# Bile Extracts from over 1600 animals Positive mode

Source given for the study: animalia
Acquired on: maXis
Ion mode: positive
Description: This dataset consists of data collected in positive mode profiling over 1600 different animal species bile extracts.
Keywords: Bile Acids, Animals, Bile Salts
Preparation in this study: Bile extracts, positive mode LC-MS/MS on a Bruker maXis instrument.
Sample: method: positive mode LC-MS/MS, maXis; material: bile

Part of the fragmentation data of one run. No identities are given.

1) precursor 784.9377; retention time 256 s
126.027 (2), 148.007 (2), 208.060 (4), 227.143 (3), 319.244 (4), 337.250 (21), 338.252 (5), 354.174 (1), 355.255 (1), 395.260 (2), 413.262 (6), 414.263 (2), 462.266 (85), 463.268 (22), 464.265 (9), 480.276 (55), 481.282 (17), 482.282 (5), 484.249 (2), 485.247 (2), 498.289 (19), 499.286 (6), 502.263 (6), 503.262 (4), 516.296 (10), 517.301 (3), 518.297 (1), 520.269 (21), 521.272 (7), 522.271 (2), 538.165 (4), 538.281 (100), 539.282 (28), 540.279 (8), 541.235 (2), 541.284 (2)

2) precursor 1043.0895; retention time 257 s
337.253 (8), 338.257 (2), 462.195 (6), 462.267 (60), 463.266 (21), 464.262 (7), 480.142 (2), 480.277 (92), 481.281 (26), 482.279 (7), 483.289 (2), 498.286 (70), 499.290 (24), 500.228 (2), 500.288 (7), 516.296 (57), 517.302 (19), 518.306 (4), 519.309 (2), 520.266 (9), 521.276 (4), 533.322 (3), 538.119 (2), 538.169 (6), 538.279 (100), 539.284 (34), 540.287 (12), 1013.591 (3), 1031.359 (2), 1031.591 (35), 1032.491 (4), 1032.595 (27), 1033.459 (3), 1033.601 (11), 1034.584 (6), 1035.565 (2)

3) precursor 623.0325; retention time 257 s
125.994 (4), 269.937 (5), 274.931 (3), 287.950 (4), 289.944 (7), 290.927 (5), 291.938 (5), 292.926 (3), 329.955 (4), 331.954 (12), 333.950 (3), 351.959 (9), 353.960 (6), 373.965 (4), 391.973 (3), 393.970 (24), 395.966 (4), 413.978 (13), 415.974 (15), 416.957 (3), 455.988 (20), 457.983 (6), 475.995 (21), 477.989 (38), 478.982 (4), 540.006 (100), 541.010 (12), 558.016 (33), 559.016 (4), 623.033 (85)

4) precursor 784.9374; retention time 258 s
208.065 (10), 319.244 (3), 337.252 (25), 338.250 (7), 413.262 (9), 431.285 (2), 462.136 (3), 462.266 (83), 463.184 (2), 463.272 (28), 464.265 (9), 465.266 (2), 465.289 (3), 480.166 (4), 480.277 (50), 481.278 (13), 482.292 (3), 484.247 (4), 498.290 (20), 499.253 (3), 499.292 (5), 502.259 (8), 503.264 (2), 516.193 (2), 516.235 (3), 516.297 (14), 517.302 (4), 520.214 (4), 520.272 (24), 521.271 (8), 522.271 (4), 538.174 (7), 538.279 (100), 539.286 (30), 540.287 (12), 541.285 (3)

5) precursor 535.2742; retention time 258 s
126.022 (9), 148.006 (88), 199.154 (5), 208.065 (25), 209.134 (9), 213.166 (9), 227.146 (13), 227.180 (5), 241.162 (6), 319.240 (16), 320.242 (5), 337.251 (66), 338.253 (13), 359.231 (10), 377.239 (7), 395.255 (26), 413.269 (54), 414.272 (6), 431.277 (9), 462.265 (100), 463.199 (4), 463.266 (32), 464.267 (14), 480.279 (22), 481.281 (10), 484.248 (78), 485.257 (7), 500.213 (29), 501.221 (8), 502.260 (49), 503.256 (6), 518.227 (29), 519.231 (11), 520.168 (4), 520.266 (52), 521.260 (5)

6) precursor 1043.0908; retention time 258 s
337.244 (6), 338.249 (8), 462.265 (51), 463.272 (17), 464.278 (7), 480.276 (50), 481.243 (6), 481.283 (11), 482.233 (3), 482.275 (9), 498.175 (3), 498.285 (53), 499.271 (10), 500.279 (5), 516.298 (86), 517.183 (3), 517.286 (18), 518.294 (9), 520.277 (16), 538.113 (3), 538.283 (100), 539.168 (4), 539.212 (3), 539.284 (28), 540.241 (7), 540.284 (10), 541.305 (3), 906.486 (3), 1031.473 (6), 1031.594 (27), 1032.572 (13), 1033.556 (3), 1033.606 (7), 1034.451 (3), 1034.628 (3), 1035.558 (3)

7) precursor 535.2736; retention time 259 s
126.024 (12), 148.006 (100), 159.117 (4), 199.147 (4), 208.066 (38), 209.061 (5), 209.134 (4), 213.170 (4), 227.145 (11), 230.043 (6), 295.239 (5), 319.247 (13), 337.252 (65), 338.253 (19), 359.233 (9), 377.246 (13), 395.251 (31), 413.264 (55), 414.259 (4), 431.273 (20), 462.264 (94), 463.271 (33), 464.271 (14), 480.280 (16), 481.288 (5), 484.160 (6), 484.249 (80), 485.247 (9), 500.220 (29), 501.163 (4), 501.218 (11), 502.259 (70), 503.268 (9), 518.226 (34), 519.226 (8), 520.268 (52)

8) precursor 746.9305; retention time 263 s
126.024 (15), 319.212 (1), 319.242 (1), 337.247 (8), 338.250 (2), 355.262 (11), 356.257 (2), 462.267 (15), 463.272 (3), 464.264 (2), 480.277 (100), 481.184 (2), 481.282 (31), 482.279 (10), 483.283 (2), 498.286 (26), 499.290 (9), 500.292 (3)

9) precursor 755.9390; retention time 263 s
126.007 (3), 126.026 (12), 148.006 (5), 208.069 (3), 213.163 (2), 319.230 (3), 337.184 (3), 337.254 (19), 338.254 (5), 352.153 (2), 355.262 (6), 356.259 (2), 462.264 (56), 463.273 (18), 464.210 (2), 464.270 (11), 465.277 (3), 478.248 (2), 480.278 (100), 481.144 (2), 481.205 (3), 481.280 (34), 482.279 (12), 483.258 (2), 483.291 (2), 496.276 (2), 498.286 (36), 499.292 (9), 500.245 (2), 500.292 (4), 501.307 (2), 502.258 (3), 516.293 (3), 520.267 (41), 521.278 (10), 522.271 (4)

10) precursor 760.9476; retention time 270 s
126.022 (2), 148.003 (3), 201.164 (2), 215.179 (2), 288.123 (1), 339.269 (3), 340.268 (2), 462.267 (3), 464.281 (100), 465.285 (31), 466.284 (8), 467.277 (2), 480.280 (2), 482.294 (13), 483.292 (5), 484.301 (1), 486.266 (22), 487.270 (7), 488.274 (2), 500.313 (2), 501.301 (1), 504.274 (25), 505.276 (7), 506.278 (3), 522.285 (60), 523.286 (18), 524.289 (5), 525.287 (2)

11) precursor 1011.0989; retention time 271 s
462.264 (4), 463.268 (1), 464.280 (92), 465.202 (2), 465.285 (26), 466.284 (10), 467.279 (2), 480.273 (4), 482.292 (42), 483.295 (12), 484.293 (3), 486.270 (2), 487.270 (1), 498.286 (2), 500.302 (16), 501.306 (5), 502.306 (2), 504.274 (10), 505.275 (2), 506.271 (1), 516.297 (3), 522.285 (100), 523.287 (29), 524.286 (7), 525.291 (2), 981.598 (2), 982.600 (1), 999.609 (10), 1000.607 (7), 1001.611 (3)

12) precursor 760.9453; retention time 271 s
126.024 (2), 148.006 (5), 201.165 (2), 208.063 (2), 215.182 (2), 316.154 (1), 339.269 (3), 382.205 (1), 462.264 (2), 464.159 (3), 464.281 (100), 465.285 (34), 466.280 (9), 467.286 (1), 480.278 (2), 482.292 (13), 483.291 (3), 484.277 (2), 486.263 (25), 487.271 (7), 488.244 (1), 488.265 (1), 500.304 (4), 504.274 (26), 505.197 (1), 505.279 (8), 506.275 (3), 522.285 (59), 523.204 (1), 523.287 (21), 524.285 (7), 525.289 (1)

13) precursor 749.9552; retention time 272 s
126.023 (2), 201.165 (2), 208.065 (2), 215.181 (1), 321.256 (1), 339.265 (4), 464.281 (100), 465.285 (29), 466.282 (9), 467.281 (2), 482.292 (11), 483.295 (4), 484.288 (1), 500.305 (2)

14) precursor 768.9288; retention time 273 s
126.024 (3), 148.004 (1), 175.154 (2), 201.164 (3), 208.067 (4), 215.172 (1), 288.132 (2), 316.157 (2), 321.258 (1), 339.265 (8), 382.201 (1), 464.280 (100), 465.285 (28), 466.221 (1), 466.274 (8), 467.281 (2), 482.294 (5), 483.261 (1), 483.296 (1), 486.264 (7), 487.257 (1), 500.217 (1), 502.228 (8), 503.200 (2), 503.245 (2), 504.272 (7), 505.226 (1), 520.246 (3), 522.283 (22), 523.242 (2), 523.282 (5), 538.260 (1), 544.251 (2), 627.240 (1)

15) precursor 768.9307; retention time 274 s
126.026 (3), 148.003 (2), 175.144 (1), 189.166 (2), 201.166 (4), 202.164 (1), 208.067 (2), 215.179 (2), 288.122 (2), 302.137 (2), 314.147 (1), 339.268 (7), 340.266 (4), 464.123 (2), 464.281 (100), 465.177 (1), 465.285 (35), 466.275 (8), 467.287 (1), 482.293 (8), 483.265 (2), 483.298 (2), 484.292 (2), 486.264 (5), 487.256 (3), 502.230 (9), 503.236 (2), 504.186 (1), 504.281 (11), 505.292 (3), 520.235 (2), 521.230 (2), 522.282 (25), 523.286 (5), 524.293 (2), 544.267 (2)

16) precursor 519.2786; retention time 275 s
126.024 (7), 135.119 (3), 148.006 (59), 149.136 (5), 161.134 (5), 163.151 (2), 175.151 (9), 189.165 (3), 201.165 (15), 202.165 (3), 208.065 (14), 215.178 (7), 216.184 (2), 229.163 (3), 243.210 (4), 262.112 (2), 288.126 (3), 302.126 (4), 314.143 (3), 316.161 (3), 321.257 (7), 328.154 (2), 339.270 (15), 340.270 (5), 354.168 (3), 361.250 (5), 382.204 (5), 464.280 (74), 465.283 (29), 466.286 (11), 486.263 (100), 487.268 (8), 502.228 (38), 503.232 (10), 504.277 (19), 505.276 (3)

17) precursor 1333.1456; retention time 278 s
332.183 (1), 464.281 (100), 465.213 (3), 465.282 (38), 466.213 (2), 466.283 (8), 467.287 (1), 482.295 (78), 483.221 (3), 483.298 (26), 484.291 (7), 485.301 (2), 500.300 (45), 501.310 (16), 502.311 (4), 503.248 (1), 503.301 (1), 963.596 (2), 964.599 (1), 981.603 (9), 982.558 (2), 982.620 (3), 983.625 (2), 999.395 (3), 999.458 (6), 999.606 (75), 999.998 (1), 1000.396 (4), 1000.610 (42), 1001.485 (2), 1001.610 (19), 1002.458 (1), 1002.534 (2), 1002.603 (7), 1003.594 (3), 1021.610 (1)

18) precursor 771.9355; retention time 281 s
126.015 (2), 148.007 (5), 175.150 (3), 201.167 (5), 208.064 (6), 288.126 (5), 300.129 (2), 302.134 (2), 321.256 (2), 339.274 (6), 340.267 (3), 464.281 (100), 465.281 (40), 466.287 (10), 467.285 (3), 482.293 (10), 483.291 (4), 486.264 (27), 487.265 (6), 488.258 (3), 500.301 (2), 502.227 (9), 503.229 (3), 504.203 (4), 504.275 (27), 505.224 (3), 505.276 (10), 506.282 (3), 522.160 (3), 522.282 (81), 523.285 (23), 524.280 (10), 525.282 (2), 538.261 (2), 544.268 (9), 545.269 (2)

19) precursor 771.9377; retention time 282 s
148.003 (5), 149.137 (2), 161.137 (2), 208.064 (4), 302.154 (2), 321.255 (2), 339.267 (5), 340.279 (3), 354.178 (2), 382.205 (2), 464.144 (4), 464.190 (5), 464.280 (100), 465.283 (31), 466.284 (10), 467.289 (4), 482.288 (8), 483.279 (2), 483.312 (2), 486.265 (26), 487.265 (9), 488.251 (2), 500.297 (3), 502.232 (7), 503.231 (5), 504.152 (2), 504.274 (33), 505.276 (10), 506.277 (5), 520.228 (2), 520.258 (3), 522.284 (70), 523.285 (22), 524.286 (10), 525.279 (2), 544.275 (6)

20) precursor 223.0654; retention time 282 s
121.080 (26), 156.026 (25), 191.001 (25), 207.027 (50), 208.030 (28), 209.020 (100), 209.944 (26)

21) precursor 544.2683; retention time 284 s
133.103 (3), 147.119 (2), 167.079 (2), 242.005 (2), 502.247 (2), 506.260 (2), 510.733 (2), 514.380 (2), 518.216 (2), 520.236 (2), 521.258 (2), 524.239 (2), 526.261 (6), 527.259 (2), 538.263 (4), 542.235 (2), 544.267 (100)

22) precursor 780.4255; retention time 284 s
147.994 (5), 208.071 (7), 218.069 (4), 321.256 (5), 339.265 (6), 340.282 (5), 464.216 (13), 464.279 (100), 465.275 (32), 466.240 (5), 466.276 (6), 482.231 (5), 482.293 (16), 483.201 (4), 483.292 (7), 486.268 (18), 487.264 (10), 501.302 (4), 502.230 (6), 504.157 (4), 504.278 (30), 505.220 (4), 505.284 (11), 506.247 (5), 518.205 (6), 520.219 (6), 522.111 (4), 522.217 (10), 522.286 (58), 523.286 (25), 524.272 (7), 530.242 (4), 538.245 (10), 544.269 (58), 545.280 (14), 546.272 (9)

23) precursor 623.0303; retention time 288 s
125.994 (4), 245.937 (4), 269.941 (4), 287.944 (5), 289.942 (8), 290.932 (6), 291.938 (4), 311.946 (4), 329.953 (3), 331.951 (15), 333.946 (5), 351.961 (9), 352.943 (5), 353.956 (6), 371.967 (4), 373.963 (5), 393.969 (24), 395.964 (6), 411.981 (4), 413.976 (16), 415.971 (18), 416.973 (3), 455.988 (21), 457.980 (7), 475.994 (23), 476.995 (3), 477.910 (4), 477.988 (41), 478.989 (9), 540.006 (100), 541.009 (12), 558.017 (33), 559.030 (5), 623.033 (87)

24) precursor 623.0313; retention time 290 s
125.994 (3), 269.935 (4), 274.935 (4), 287.949 (4), 289.943 (8), 290.922 (4), 291.940 (3), 311.948 (5), 329.956 (5), 331.953 (9), 333.944 (4), 349.963 (4), 351.962 (8), 353.951 (5), 371.965 (4), 373.960 (4), 393.970 (20), 395.969 (3), 413.975 (17), 415.971 (13), 416.956 (3), 455.984 (22), 457.984 (6), 475.996 (25), 477.989 (37), 478.980 (6), 540.008 (100), 540.951 (3), 541.009 (11), 558.016 (34), 602.020 (4), 623.035 (85)

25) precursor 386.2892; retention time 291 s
95.089 (66), 96.072 (2), 96.094 (5), 97.105 (7), 101.090 (1), 105.074 (4), 109.104 (70), 110.079 (1), 110.105 (5), 111.117 (2), 123.120 (28), 124.122 (3), 129.066 (1), 130.069 (1), 131.022 (2), 133.105 (2), 144.104 (27), 145.052 (5), 145.105 (3), 157.054 (2), 165.166 (36), 166.170 (6), 171.113 (1), 183.176 (34), 184.074 (1), 184.163 (2), 184.180 (2), 189.160 (4), 190.132 (1), 190.168 (1), 225.178 (2), 252.175 (2), 309.183 (2), 327.083 (2), 327.220 (9), 386.286 (100)

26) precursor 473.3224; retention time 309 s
175.147 (9), 185.122 (6), 189.131 (5), 192.032 (29), 440.133 (5), 471.240 (5), 471.304 (5), 473.323 (100)

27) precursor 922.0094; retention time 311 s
166.915 (5), 232.063 (5), 453.962 (5), 473.315 (13), 474.318 (8), 544.248 (5), 545.176 (5), 560.266 (5), 652.236 (4), 660.192 (4), 789.980 (6), 832.299 (5), 922.012 (100)

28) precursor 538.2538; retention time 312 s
133.103 (7), 148.007 (21), 149.144 (6), 159.119 (10), 166.029 (5), 175.128 (6), 184.077 (6), 187.129 (6), 189.168 (7), 246.085 (7), 255.181 (6), 291.221 (5), 298.994 (6), 395.266 (15), 414.232 (7), 457.326 (10), 503.311 (8), 520.233 (23), 521.246 (6), 538.246 (100)

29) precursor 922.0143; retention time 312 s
415.314 (6), 473.314 (6), 474.332 (6), 544.259 (5), 630.243 (6), 659.964 (6), 922.018 (100)

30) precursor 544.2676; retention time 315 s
142.936 (4), 157.102 (3), 184.079 (3), 208.096 (4), 239.183 (3), 258.964 (4), 301.172 (3), 354.117 (3), 490.341 (6), 501.196 (2), 509.384 (3), 526.260 (4), 526.379 (3), 544.268 (100)

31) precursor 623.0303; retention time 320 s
125.993 (4), 204.974 (4), 247.936 (4), 248.985 (4), 269.935 (4), 287.948 (4), 289.945 (10), 290.928 (5), 291.941 (6), 311.946 (4), 329.961 (4), 331.953 (15), 333.948 (6), 349.965 (4), 351.955 (10), 353.953 (6), 373.961 (7), 393.971 (30), 395.967 (7), 411.983 (4), 413.977 (16), 415.972 (14), 416.955 (5), 455.986 (26), 457.985 (8), 475.992 (26), 477.988 (39), 478.989 (5), 540.005 (100), 541.003 (11), 558.017 (37), 559.014 (4), 623.033 (98)

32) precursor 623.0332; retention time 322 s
204.976 (5), 245.939 (5), 269.935 (5), 287.948 (4), 289.946 (9), 290.927 (5), 291.934 (5), 292.926 (4), 309.954 (3), 311.949 (3), 329.959 (4), 331.954 (13), 333.951 (3), 351.961 (11), 353.958 (5), 373.965 (4), 393.968 (24), 394.970 (3), 395.970 (6), 413.975 (15), 415.971 (16), 455.988 (21), 457.983 (8), 475.992 (29), 477.988 (39), 478.989 (6), 540.008 (100), 541.012 (15), 557.941 (4), 558.018 (29), 559.017 (4), 623.033 (86)

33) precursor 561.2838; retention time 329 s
142.940 (100), 143.941 (2), 144.911 (2), 144.940 (6), 147.119 (2), 147.980 (4), 148.006 (27), 149.137 (2), 160.951 (3), 183.960 (2), 201.162 (2), 215.183 (3), 243.213 (3), 257.230 (2), 262.892 (4), 365.319 (3), 366.328 (2), 381.320 (2), 383.336 (2), 439.321 (2), 441.329 (16), 442.314 (2), 442.350 (3), 459.325 (3), 464.294 (2), 506.333 (7), 526.214 (2), 526.300 (4), 527.284 (2), 528.256 (4), 528.310 (20), 529.318 (4), 544.271 (2), 546.300 (2), 555.262 (2), 561.283 (51)

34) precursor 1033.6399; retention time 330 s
109.105 (3), 161.133 (3), 245.192 (6), 253.198 (3), 255.202 (4), 271.216 (4), 337.280 (4), 355.194 (4), 365.233 (4), 365.276 (7), 365.313 (18), 366.310 (6), 383.329 (100), 384.288 (9), 384.330 (23), 401.269 (5), 401.338 (36), 402.336 (11), 419.345 (7), 441.320 (5), 441.351 (7), 459.347 (4), 463.205 (5), 463.285 (50), 464.286 (35), 465.287 (7), 466.274 (3), 481.297 (96), 482.299 (29), 483.256 (4), 483.290 (10), 500.308 (4), 504.278 (4), 518.322 (4), 522.280 (8), 953.674 (4)

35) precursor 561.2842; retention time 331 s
95.091 (1), 142.940 (100), 144.932 (4), 147.965 (1), 147.984 (5), 148.009 (12), 149.120 (1), 160.952 (6), 185.136 (1), 187.152 (2), 193.201 (2), 203.181 (2), 215.174 (3), 250.104 (2), 253.187 (2), 257.221 (2), 262.884 (2), 293.238 (2), 295.210 (2), 381.313 (2), 419.287 (2), 439.310 (2), 441.208 (2), 441.336 (9), 442.339 (5), 443.353 (2), 459.360 (2), 464.281 (1), 522.202 (1), 526.276 (4), 528.312 (8), 540.192 (2), 544.305 (1), 559.249 (3), 561.280 (48)

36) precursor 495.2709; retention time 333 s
104.111 (24), 107.051 (5), 113.095 (5), 126.026 (7), 132.994 (5), 143.083 (5), 160.122 (6), 161.094 (7), 161.136 (10), 166.051 (5), 167.169 (5), 184.074 (100), 185.079 (7), 195.131 (12), 199.140 (5), 202.161 (5), 211.152 (8), 227.140 (9), 253.205 (7), 311.227 (6), 313.252 (5), 321.263 (5), 339.277 (7), 379.298 (8), 415.318 (10), 422.252 (5), 449.260 (5), 477.273 (6), 493.261 (5), 495.278 (10)

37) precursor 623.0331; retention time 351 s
204.971 (5), 243.946 (5), 250.915 (4), 269.942 (4), 274.928 (4), 287.947 (5), 289.945 (8), 290.919 (5), 291.948 (4), 311.945 (4), 329.958 (6), 331.953 (13), 333.947 (6), 351.954 (10), 352.944 (4), 353.955 (8), 354.945 (3), 393.971 (27), 395.968 (3), 413.979 (15), 414.954 (4), 415.964 (10), 416.960 (4), 455.986 (15), 457.979 (6), 475.987 (17), 477.917 (4), 477.990 (33), 478.986 (6), 539.924 (11), 540.007 (100), 541.012 (16), 557.927 (4), 558.018 (35), 559.025 (4), 623.031 (93)

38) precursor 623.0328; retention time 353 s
125.996 (5), 247.932 (5), 248.980 (4), 269.934 (8), 285.948 (4), 287.942 (5), 289.943 (8), 290.917 (8), 291.942 (4), 309.950 (4), 311.955 (5), 329.951 (4), 331.954 (13), 333.945 (4), 351.955 (10), 353.950 (6), 354.947 (5), 371.965 (5), 373.966 (6), 393.969 (22), 395.949 (6), 411.980 (5), 413.980 (13), 414.977 (5), 415.972 (23), 416.946 (5), 455.988 (26), 457.990 (7), 475.995 (21), 476.986 (5), 477.985 (45), 540.006 (100), 541.008 (13), 558.019 (29), 559.022 (4), 623.032 (88)

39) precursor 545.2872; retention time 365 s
98.101 (4), 142.941 (100), 144.940 (6), 146.980 (4), 160.950 (5), 184.074 (10), 308.894 (3), 320.199 (4), 339.286 (8), 459.247 (4), 485.184 (4), 485.263 (23), 486.263 (11)

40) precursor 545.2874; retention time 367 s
104.109 (8), 142.908 (15), 142.941 (100), 144.944 (7), 160.947 (11), 184.072 (10), 189.977 (5), 195.004 (5), 207.949 (4), 339.291 (11), 343.213 (5), 374.309 (4), 459.250 (11), 485.152 (6), 485.214 (5), 485.253 (5), 485.280 (9), 486.261 (5), 545.287 (93)
